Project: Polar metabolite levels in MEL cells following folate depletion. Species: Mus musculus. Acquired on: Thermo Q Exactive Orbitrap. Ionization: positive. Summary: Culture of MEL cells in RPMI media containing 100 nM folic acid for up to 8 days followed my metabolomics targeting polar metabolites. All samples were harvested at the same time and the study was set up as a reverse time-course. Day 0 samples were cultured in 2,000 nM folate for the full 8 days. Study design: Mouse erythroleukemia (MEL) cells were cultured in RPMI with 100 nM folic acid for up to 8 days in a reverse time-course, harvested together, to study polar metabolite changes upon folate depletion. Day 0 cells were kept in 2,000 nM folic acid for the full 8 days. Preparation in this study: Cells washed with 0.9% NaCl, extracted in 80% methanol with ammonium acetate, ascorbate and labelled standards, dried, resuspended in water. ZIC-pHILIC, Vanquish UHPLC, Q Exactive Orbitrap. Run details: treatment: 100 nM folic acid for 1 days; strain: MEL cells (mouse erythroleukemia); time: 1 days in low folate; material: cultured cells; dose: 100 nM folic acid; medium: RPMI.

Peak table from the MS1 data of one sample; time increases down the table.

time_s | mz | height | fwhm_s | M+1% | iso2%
256 | 333.129 | 8.1e4 | 22 | - | -
256 | 190.126 | 7.1e4 | 59 | - | -
256 | 648.462 | 6.4e4 | 43 | - | -
256 | 210.076 | 6.2e4 | 21 | - | -
256 | 832.584 | 5.4e4 | 15 | - | -
258 | 217.191 | 1.4e5 | 299 | - | -
258 | 550.629 | 7.7e4 | 82 | - | -
258 | 74.060 | 6.4e4 | 21 | - | -
258 | 160.181 | 6.2e4 | 45 | - | -
259 | 248.160 | 4.7e5 | 40 | - | -
259 | 180.065 | 3.6e5 | 29 | - | -
261 | 155.081 | 2.4e5 | 18 | - | -
261 | 148.982 | 7.8e4 | 18 | - | -
261 | 156.138 | 7.5e4 | 66 | - | -
261 | 128.071 | 6.9e4 | 50 | - | -
261 | 204.106 | 5.4e4 | 7 | - | -
262 | 175.108 | 2.0e5 | 16 | - | -
262 | 125.082 | 8.2e4 | 128 | - | -
262 | 206.066 | 7.7e4 | 60 | - | -
262 | 98.096 | 7.2e4 | 50 | - | -
262 | 291.172 | 7.1e4 | 23 | - | -
264 | 242.100 | 3.5e5 | 45 | - | -
264 | 130.050 | 2.7e5 | 20 | - | -
264 | 138.034 | 2.4e5 | 26 | - | -
264 | 189.123 | 1.7e5 | 53 | - | -
264 | 242.222 | 1.2e5 | 59 | - | -
264 | 222.122 | 1.0e5 | 41 | - | -
264 | 90.055 | 7.7e4 | 57 | - | -
264 | 246.133 | 6.7e4 | 23 | - | -
264 | 112.087 | 6.7e4 | 7 | - | -
264 | 162.076 | 6.3e4 | 45 | - | -
264 | 145.097 | 5.8e4 | 19 | - | -
264 | 170.092 | 5.7e4 | 6 | - | -
265 | 191.048 | 4.0e5 | 31 | - | -
265 | 143.081 | 3.8e5 | 19 | - | -
265 | 260.160 | 1.0e5 | 18 | - | -
265 | 570.457 | 8.6e4 | 123 | - | -
265 | 238.180 | 6.5e4 | 51 | - | -
265 | 112.039 | 6.4e4 | 19 | - | -
265 | 212.091 | 6.3e4 | 10 | - | -
265 | 193.134 | 5.5e4 | 9 | - | -
265 | 141.066 | 5.3e4 | 10 | - | -
265 | 367.161 | 1.6e5 | 22 | 9 | -
266 | 202.107 | 1.7e5 | 45 | - | -
266 | 178.053 | 7.1e4 | 39 | - | -
266 | 159.169 | 6.8e4 | 38 | - | -
266 | 732.588 | 6.2e4 | 12 | - | -
268 | 324.091 | 5.7e4 | 29 | - | -
269 | 125.107 | 6.8e4 | 7 | - | -
269 | 112.076 | 6.5e4 | 10 | - | -
271 | 228.123 | 6.5e4 | 28 | - | -
271 | 155.118 | 6.2e4 | 13 | - | -
271 | 203.183 | 5.8e4 | 10 | - | -
271 | 361.208 | 8.0e4 | 50 | - | -
272 | 290.153 | 5.2e5 | 36 | - | -
272 | 196.083 | 4.4e5 | 16 | - | -
272 | 298.114 | 3.9e5 | 29 | - | -
272 | 124.087 | 3.6e5 | 333 | - | -
272 | 178.072 | 1.5e5 | 20 | - | -
272 | 85.076 | 1.4e5 | 79 | - | -
272 | 282.102 | 1.4e5 | 22 | - | -
272 | 217.082 | 1.4e5 | 19 | - | -
272 | 176.038 | 1.1e5 | 31 | - | -
272 | 88.022 | 1.1e5 | 34 | - | -
272 | 227.085 | 9.7e4 | 36 | - | -
272 | 246.114 | 7.5e4 | 26 | - | -
272 | 139.018 | 7.3e4 | 45 | - | -
272 | 136.023 | 7.1e4 | 20 | - | -
272 | 174.077 | 6.9e4 | 18 | - | -
272 | 223.108 | 6.7e4 | 15 | - | -
272 | 286.139 | 6.1e4 | 44 | - | -
272 | 295.154 | 6.0e4 | 4 | - | -
272 | 411.045 | 5.3e4 | 7 | - | -
274 | 146.118 | 1.8e5 | 36 | - | -
274 | 180.102 | 5.7e4 | 6 | - | -
274 | 274.201 | 5.6e4 | 7 | - | -
275 | 218.139 | 7.1e5 | 23 | - | -
275 | 117.080 | 9.7e4 | 6 | - | -
275 | 302.232 | 7.2e4 | 69 | - | -
275 | 141.066 | 5.3e4 | 7 | - | -
277 | 210.133 | 7.1e5 | 22 | 10 | -
277 | 267.008 | 2.3e5 | 33 | - | -
277 | 203.183 | 7.7e4 | 10 | - | -
278 | 166.072 | 6.4e5 | 23 | - | -
278 | 114.066 | 2.2e5 | 16 | - | -
278 | 246.098 | 2.0e5 | 41 | - | -
278 | 326.145 | 8.7e4 | 21 | - | -
278 | 219.142 | 7.5e4 | 19 | - | -
278 | 236.164 | 7.1e4 | 67 | - | -
278 | 282.982 | 6.2e4 | 25 | - | -
280 | 118.082 | 3.0e5 | 16 | - | -
280 | 361.173 | 1.7e5 | 17 | 22 | -
280 | 369.149 | 1.6e5 | 39 | 24 | -
280 | 265.175 | 1.3e5 | 39 | - | -
280 | 116.079 | 1.1e5 | 16 | - | -
280 | 267.077 | 7.6e4 | 29 | - | -
280 | 454.419 | 6.9e4 | 16 | - | -
280 | 89.090 | 5.5e4 | 10 | - | -
280 | 246.133 | 5.5e4 | 9 | - | -
280 | 336.195 | 1.1e5 | 16 | 36 | -
281 | 240.071 | 2.3e5 | 32 | - | -
281 | 139.067 | 2.1e5 | 17 | - | -
281 | 663.453 | 1.5e5 | 188 | - | -
281 | 70.065 | 8.6e4 | 171 | - | -
281 | 296.258 | 6.5e4 | 10 | - | -
281 | 169.134 | 6.1e4 | 6 | - | -
281 | 143.040 | 5.9e4 | 6 | - | -
281 | 211.169 | 5.9e4 | 17 | - | -
281 | 193.134 | 5.9e4 | 9 | - | -
281 | 355.216 | 5.8e4 | 13 | - | -
281 | 91.743 | 5.6e4 | 7 | - | -
281 | 681.482 | 5.5e4 | 13 | - | -
283 | 234.982 | 1.5e5 | 25 | - | -
283 | 335.116 | 1.2e5 | 24 | - | -
283 | 614.483 | 7.5e4 | 19 | - | -
283 | 200.128 | 6.9e4 | 140 | - | -
284 | 328.173 | 1.2e5 | 17 | - | -
284 | 405.133 | 8.0e4 | 15 | - | -
284 | 810.598 | 7.1e4 | 22 | - | -
284 | 184.097 | 6.6e4 | 39 | - | -
284 | 112.076 | 6.1e4 | 6 | - | -
285 | 289.055 | 7.4e5 | 22 | 15 | -
285 | 357.249 | 2.8e5 | 19 | - | -
285 | 117.088 | 2.3e5 | 13 | - | -
285 | 245.027 | 1.3e5 | 29 | - | -
285 | 100.112 | 8.4e4 | 105 | - | -
285 | 648.462 | 7.5e4 | 38 | - | -
285 | 180.102 | 7.0e4 | 13 | - | -
285 | 811.668 | 6.7e4 | 7 | - | -
285 | 238.180 | 5.8e4 | 14 | - | -
285 | 732.588 | 5.7e4 | 9 | - | -
287 | 229.154 | 2.1e5 | 26 | - | -
287 | 193.083 | 1.6e5 | 19 | - | -
287 | 176.105 | 1.4e5 | 7 | - | -
287 | 247.091 | 9.3e4 | 54 | - | -
287 | 163.133 | 8.2e4 | 73 | - | -
287 | 416.050 | 8.1e4 | 124 | - | -
287 | 343.295 | 6.1e4 | 10 | - | -
287 | 289.274 | 5.9e4 | 4 | - | -
287 | 257.222 | 5.6e4 | 4 | - | -
288 | 216.142 | 1.6e5 | 25 | - | -
288 | 162.998 | 1.6e5 | 26 | - | -
288 | 251.981 | 9.0e4 | 33 | - | -
288 | 718.538 | 7.6e4 | 14 | - | -
288 | 692.558 | 7.0e4 | 12 | - | -
288 | 472.436 | 6.0e4 | 12 | - | -
289 | 391.219 | 1.3e5 | 26 | - | -
290 | 346.160 | 1.4e5 | 34 | - | -
290 | 355.116 | 9.6e4 | 6 | - | -
290 | 735.570 | 8.4e4 | 10 | - | -
290 | 356.279 | 7.9e4 | 174 | - | -
290 | 84.509 | 7.2e4 | 7 | - | -
290 | 159.169 | 7.0e4 | 6 | - | -
290 | 131.162 | 6.4e4 | 14 | - | -
290 | 178.053 | 6.3e4 | 12 | - | -
290 | 199.049 | 5.6e4 | 9 | - | -
290 | 744.554 | 5.4e4 | 6 | - | -
290 | 272.138 | 5.3e4 | 4 | - | -
290 | 291.157 | 7.7e4 | 32 | - | -
291 | 227.139 | 4.1e5 | 78 | - | -
291 | 125.071 | 3.7e5 | 28 | - | -
291 | 210.050 | 9.8e4 | 17 | - | -
291 | 420.201 | 9.2e4 | 10 | - | -
291 | 91.743 | 7.7e4 | 7 | - | -
293 | 171.103 | 2.5e5 | 17 | - | -
293 | 140.079 | 2.3e5 | 17 | - | -
293 | 268.103 | 7.6e4 | 33 | - | -
293 | 246.133 | 5.7e4 | 7 | - | -
293 | 342.191 | 5.3e4 | 4 | - | -
294 | 128.101 | 6.2e5 | 17 | - | -
294 | 178.118 | 2.0e5 | 16 | - | -
294 | 158.090 | 1.7e5 | 20 | - | -
294 | 311.149 | 1.3e5 | 200 | - | -
294 | 174.107 | 1.2e5 | 17 | - | -
294 | 308.043 | 7.7e4 | 12 | - | -
294 | 84.509 | 6.5e4 | 6 | - | -
294 | 257.151 | 6.4e4 | 6 | - | -
294 | 141.066 | 6.0e4 | 7 | - | -
294 | 774.598 | 6.0e4 | 14 | - | -
294 | 295.154 | 5.6e4 | 4 | - | -
294 | 388.254 | 5.5e4 | 4 | - | -
296 | 126.101 | 7.6e5 | 17 | - | -
296 | 111.081 | 2.9e5 | 17 | - | -
296 | 149.060 | 1.3e5 | 22 | - | -
296 | 103.054 | 1.0e5 | 16 | - | -
296 | 114.073 | 8.6e4 | 14 | - | -
296 | 201.087 | 7.6e4 | 48 | - | -
296 | 429.279 | 7.5e4 | 17 | - | -
296 | 173.129 | 6.6e4 | 9 | - | -
296 | 228.142 | 6.1e4 | 14 | - | -
296 | 236.051 | 6.0e4 | 6 | - | -
296 | 272.138 | 5.3e4 | 6 | - | -
297 | 166.080 | 1.3e5 | 12 | - | -
297 | 290.134 | 1.0e5 | 23 | - | -
297 | 173.110 | 9.1e4 | 12 | - | -
297 | 163.133 | 7.6e4 | 35 | - | -
297 | 112.076 | 7.1e4 | 10 | - | -
297 | 316.212 | 6.3e4 | 80 | - | -
297 | 199.116 | 6.2e4 | 9 | - | -
297 | 399.347 | 5.8e4 | 21 | - | -
298 | 169.084 | 1.9e5 | 19 | - | -
298 | 220.077 | 1.8e5 | 19 | - | -
298 | 176.125 | 7.1e4 | 7 | - | -
300 | 143.040 | 7.6e4 | 28 | - | -
300 | 199.049 | 6.9e4 | 45 | - | -
300 | 354.124 | 6.5e4 | 24 | - | -
300 | 171.186 | 6.5e4 | 16 | - | -
300 | 174.040 | 5.8e4 | 7 | - | -
301 | 254.125 | 6.7e5 | 17 | 10 | -
301 | 253.117 | 4.1e5 | 20 | - | -
301 | 270.119 | 3.1e5 | 15 | 4 | -
301 | 647.458 | 1.8e5 | 218 | - | -
301 | 269.135 | 1.5e5 | 16 | - | -
301 | 166.079 | 1.2e5 | 22 | - | -
301 | 202.035 | 1.1e5 | 75 | - | -
301 | 148.025 | 9.1e4 | 171 | - | -
301 | 136.022 | 6.4e4 | 7 | - | -
301 | 308.185 | 6.1e4 | 18 | - | -
301 | 86.060 | 5.7e4 | 6 | - | -
301 | 257.152 | 5.4e4 | 3 | - | -
302 | 335.192 | 1.5e5 | 65 | - | -
303 | 117.139 | 8.0e4 | 39 | - | -
303 | 184.133 | 6.6e4 | 68 | - | -
303 | 809.586 | 5.9e4 | 6 | - | -
306 | 353.120 | 3.7e5 | 292 | - | -
306 | 112.095 | 8.5e4 | 68 | - | -
306 | 83.060 | 8.5e4 | 64 | - | -
306 | 358.222 | 8.0e4 | 5 | - | -
306 | 227.103 | 7.3e4 | 26 | - | -
306 | 783.570 | 7.3e4 | 19 | - | -
306 | 190.126 | 6.8e4 | 54 | - | -
306 | 212.091 | 6.1e4 | 7 | - | -
306 | 203.183 | 5.9e4 | 18 | - | -
306 | 156.138 | 5.8e4 | 33 | - | -
306 | 148.097 | 5.7e4 | 13 | - | -
306 | 425.930 | 5.4e4 | 4 | - | -
307 | 212.149 | 1.2e5 | 20 | - | -
307 | 211.169 | 6.4e4 | 15 | - | -
307 | 238.180 | 6.2e4 | 29 | - | -
307 | 142.086 | 5.6e4 | 16 | - | -
309 | 188.092 | 1.8e5 | 54 | - | -
309 | 155.056 | 1.5e5 | 22 | - | -
309 | 189.073 | 7.2e4 | 13 | - | -
309 | 129.139 | 5.7e4 | 7 | - | -
310 | 125.107 | 7.0e4 | 48 | - | -
312 | 155.081 | 1.3e5 | 19 | - | -
312 | 308.117 | 9.2e4 | 35 | - | -
312 | 756.552 | 6.6e4 | 16 | - | -
312 | 86.060 | 5.3e4 | 9 | - | -
312 | 334.222 | 6.9e4 | 25 | - | -
312 | 344.175 | 6.0e4 | 18 | - | -
313 | 139.098 | 7.5e5 | 20 | 8 | -
313 | 100.112 | 7.0e4 | 23 | - | -
313 | 246.133 | 6.3e4 | 15 | - | -
313 | 127.087 | 5.5e4 | 31 | - | -
313 | 809.587 | 5.4e4 | 9 | - | -
315 | 132.066 | 6.4e4 | 23 | - | -
317 | 455.188 | 3.0e5 | 13 | 21 | -
317 | 120.102 | 1.1e5 | 15 | - | -
317 | 127.123 | 9.8e4 | 25 | - | -
317 | 330.060 | 9.5e4 | 55 | - | -
317 | 179.067 | 7.0e4 | 16 | - | -
317 | 120.066 | 6.2e4 | 19 | - | -
317 | 358.124 | 5.8e4 | 16 | - | -
319 | 137.046 | 7.7e5 | 19 | - | -
319 | 187.120 | 2.1e5 | 17 | - | -
319 | 189.179 | 6.9e4 | 38 | - | -
319 | 156.102 | 6.5e4 | 19 | - | -
320 | 182.104 | 9.6e4 | 19 | - | -
320 | 570.457 | 8.4e4 | 36 | - | -
320 | 250.079 | 8.0e4 | 12 | - | -
322 | 300.217 | 8.2e4 | 8 | - | -
322 | 153.051 | 7.6e4 | 35 | - | -
322 | 155.107 | 7.4e4 | 162 | - | -
322 | 234.145 | 6.3e4 | 41 | - | -
323 | 164.045 | 6.8e4 | 13 | - | -
323 | 266.091 | 6.5e4 | 13 | - | -
323 | 718.537 | 5.6e4 | 10 | - | -
323 | 82.014 | 5.5e4 | 31 | - | -
325 | 173.092 | 3.2e5 | 19 | - | -
325 | 172.097 | 6.9e4 | 26 | - | -
325 | 189.087 | 6.1e4 | 42 | - | -
326 | 155.118 | 6.8e4 | 16 | - | -
326 | 196.072 | 6.6e4 | 26 | - | -
326 | 809.587 | 6.0e4 | 9 | - | -
326 | 420.125 | 6.0e4 | 23 | - | -
328 | 144.102 | 1.3e5 | 20 | - | -
328 | 400.243 | 6.5e4 | 35 | - | -
328 | 273.157 | 9.7e4 | 7 | - | -
329 | 469.436 | 1.4e5 | 20 | - | -
329 | 250.051 | 1.1e5 | 43 | - | -
329 | 173.129 | 7.6e4 | 19 | - | -
329 | 268.140 | 7.0e4 | 9 | - | -
329 | 747.572 | 6.8e4 | 13 | - | -
329 | 261.121 | 6.5e4 | 27 | - | -
329 | 275.233 | 5.9e4 | 12 | - | -
329 | 258.108 | 5.8e4 | 6 | - | -
330 | 370.233 | 1.8e5 | 16 | - | -
330 | 243.170 | 1.7e5 | 24 | - | -
330 | 138.122 | 1.4e5 | 17 | - | -
330 | 186.149 | 1.4e5 | 204 | - | -
330 | 133.099 | 9.8e4 | 17 | - | -
330 | 156.077 | 8.2e4 | 32 | - | -
330 | 148.097 | 6.9e4 | 9 | - | -
330 | 305.171 | 6.0e4 | 10 | - | -
330 | 170.118 | 5.6e4 | 39 | - | -
330 | 143.040 | 5.3e4 | 7 | - | -
332 | 234.077 | 2.8e5 | 242 | - | -
332 | 209.092 | 2.7e5 | 19 | - | -
332 | 252.102 | 1.6e5 | 11 | - | -
332 | 236.124 | 1.6e5 | 22 | - | -
332 | 111.055 | 1.1e5 | 19 | - | -
332 | 269.211 | 9.9e4 | 55 | - | -
332 | 159.169 | 6.7e4 | 43 | - | -
332 | 253.979 | 6.0e4 | 4 | - | -
332 | 814.630 | 6.0e4 | 16 | - | -
332 | 183.083 | 6.0e4 | 7 | - | -
332 | 311.185 | 6.0e4 | 61 | - | -
332 | 302.134 | 5.9e4 | 16 | - | -
332 | 262.165 | 5.3e4 | 29 | - | -
333 | 221.092 | 2.4e5 | 19 | - | -
333 | 132.097 | 2.2e5 | 10 | - | -
333 | 176.066 | 2.1e5 | 23 | - | -
333 | 783.571 | 1.1e5 | 9 | - | -
333 | 212.091 | 9.1e4 | 22 | - | -
333 | 166.098 | 8.9e4 | 51 | - | -
333 | 132.142 | 7.2e4 | 19 | - | -
333 | 775.638 | 7.0e4 | 22 | - | -
333 | 125.107 | 6.9e4 | 26 | - | -
333 | 192.066 | 6.2e4 | 10 | - | -
333 | 476.453 | 5.8e4 | 10 | - | -
333 | 212.085 | 5.6e4 | 7 | - | -
333 | 242.175 | 5.5e4 | 29 | - | -
335 | 134.106 | 1.4e5 | 20 | - | -
335 | 141.123 | 1.1e5 | 16 | - | -
335 | 745.593 | 9.9e4 | 33 | - | -
335 | 707.540 | 8.5e4 | 16 | - | -
335 | 206.066 | 8.5e4 | 49 | - | -
335 | 720.587 | 7.5e4 | 16 | - | -
335 | 216.058 | 7.1e4 | 12 | - | -
335 | 756.552 | 6.7e4 | 10 | - | -
335 | 163.133 | 6.6e4 | 17 | - | -
335 | 320.316 | 6.2e4 | 4 | - | -
335 | 262.143 | 5.7e4 | 7 | - | -
335 | 283.190 | 5.7e4 | 6 | - | -
336 | 194.085 | 3.2e5 | 106 | - | -
336 | 140.126 | 1.9e5 | 271 | - | -
336 | 183.149 | 1.7e5 | 150 | - | -
336 | 139.115 | 1.6e5 | 13 | - | -
336 | 139.113 | 1.6e5 | 16 | - | -
336 | 241.059 | 1.4e5 | 72 | - | -
336 | 212.164 | 1.1e5 | 233 | - | -
336 | 770.605 | 8.4e4 | 32 | - | -
336 | 785.586 | 7.8e4 | 10 | - | -
336 | 211.169 | 7.4e4 | 20 | - | -
336 | 142.086 | 6.8e4 | 20 | - | -
336 | 332.145 | 6.7e4 | 23 | - | -
336 | 198.149 | 6.2e4 | 13 | - | -
336 | 377.251 | 5.8e4 | 4 | - | -
336 | 766.534 | 5.8e4 | 6 | - | -
336 | 161.165 | 5.7e4 | 6 | - | -
338 | 144.138 | 1.7e5 | 309 | - | -
338 | 142.123 | 1.0e5 | 105 | - | -
338 | 162.112 | 8.9e4 | 16 | - | -
338 | 308.091 | 7.6e4 | 48 | - | -
338 | 187.108 | 6.2e4 | 6 | - | -
338 | 120.066 | 6.0e4 | 14 | - | -
338 | 314.269 | 5.5e4 | 6 | - | -
338 | 155.118 | 5.4e4 | 16 | - | -
339 | 162.066 | 8.3e4 | 22 | - | -
339 | 266.091 | 6.4e4 | 10 | - | -
339 | 774.598 | 5.7e4 | 11 | - | -
341 | 297.058 | 2.3e5 | 279 | - | -
341 | 260.107 | 8.7e4 | 16 | - | -
341 | 254.175 | 8.2e4 | 20 | - | -
341 | 373.242 | 5.4e4 | 11 | - | -
342 | 228.123 | 9.4e4 | 55 | - | -
342 | 281.086 | 8.9e4 | 10 | - | -
342 | 211.200 | 8.2e4 | 157 | - | -
342 | 129.139 | 7.6e4 | 20 | - | -
342 | 139.112 | 6.2e4 | 20 | - | -
342 | 143.040 | 6.0e4 | 9 | - | -
342 | 277.180 | 5.9e4 | 6 | - | -
342 | 550.629 | 5.9e4 | 20 | - | -
343 | 84.056 | 1.1e5 | 16 | - | -
343 | 288.119 | 9.2e4 | 13 | - | -
343 | 76.076 | 6.4e4 | 14 | - | -
343 | 82.014 | 6.3e4 | 9 | - | -
343 | 193.159 | 5.7e4 | 13 | - | -
345 | 88.051 | 8.1e4 | 16 | - | -
345 | 171.186 | 7.4e4 | 17 | - | -
345 | 252.054 | 6.2e4 | 22 | - | -
345 | 343.295 | 5.9e4 | 13 | - | -
345 | 234.982 | 5.6e4 | 6 | - | -
346 | 339.264 | 3.2e5 | 226 | - | -
346 | 344.163 | 2.0e5 | 28 | 23 | -
346 | 128.045 | 1.3e5 | 16 | - | -
346 | 151.096 | 1.1e5 | 27 | - | -
346 | 277.199 | 1.1e5 | 20 | - | -
346 | 247.166 | 1.0e5 | 260 | - | -
